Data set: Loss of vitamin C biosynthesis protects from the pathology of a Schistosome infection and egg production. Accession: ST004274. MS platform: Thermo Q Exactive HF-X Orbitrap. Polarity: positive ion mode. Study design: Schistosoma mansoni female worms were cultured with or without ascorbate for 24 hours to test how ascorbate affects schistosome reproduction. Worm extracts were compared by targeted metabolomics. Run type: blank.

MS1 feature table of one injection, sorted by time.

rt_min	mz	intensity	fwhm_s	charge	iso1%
7.66	102.091	2.1e5	17	-	-
7.66	77.872	1.8e5	14	-	-
7.66	505.147	1.7e5	9	-	-
7.66	309.128	1.7e5	11	-	-
7.68	147.082	9.9e5	10	-	-
7.68	147.090	7.2e5	8	-	-
7.68	152.031	6.1e5	14	-	-
7.68	130.055	5.5e5	11	-	-
7.68	469.275	4.0e5	6	-	-
7.68	130.060	3.8e5	12	-	-
7.68	145.097	3.1e5	9	-	-
7.68	300.470	2.9e5	14	-	-
7.68	130.037	2.5e5	17	-	-
7.68	223.063	2.5e5	10	-	-
7.68	246.206	2.0e5	17	-	-
7.68	215.102	2.0e5	11	-	-
7.68	77.816	1.4e5	23	-	-
7.70	128.070	5.3e5	27	-	-
7.70	91.054	4.9e5	28	-	-
7.70	331.091	3.3e5	9	-	-
7.70	230.121	3.2e5	11	-	-
7.70	132.056	3.0e5	11	-	-
7.70	127.086	2.2e5	7	-	-
7.70	77.884	1.8e5	30	-	-
7.72	130.057	3.4e5	18	-	-
7.74	147.044	1.4e6	5	-	-
7.74	72.044	3.2e5	16	-	-
7.74	484.141	2.0e5	21	-	-
7.74	136.021	2.0e5	8	-	-
7.74	361.049	1.2e5	6	-	-
7.76	258.144	1.1e6	14	1	17
7.76	90.071	3.5e5	11	-	-
7.76	72.045	1.8e5	9	-	-
7.78	194.102	1.2e6	5	-	-
7.78	121.064	1.5e5	19	-	-
7.80	87.044	5.8e5	7	-	-
7.80	414.319	1.5e5	21	-	-
7.80	243.108	1.3e5	17	-	-
7.82	192.998	2.5e5	10	-	-
7.82	345.075	2.0e5	7	-	-
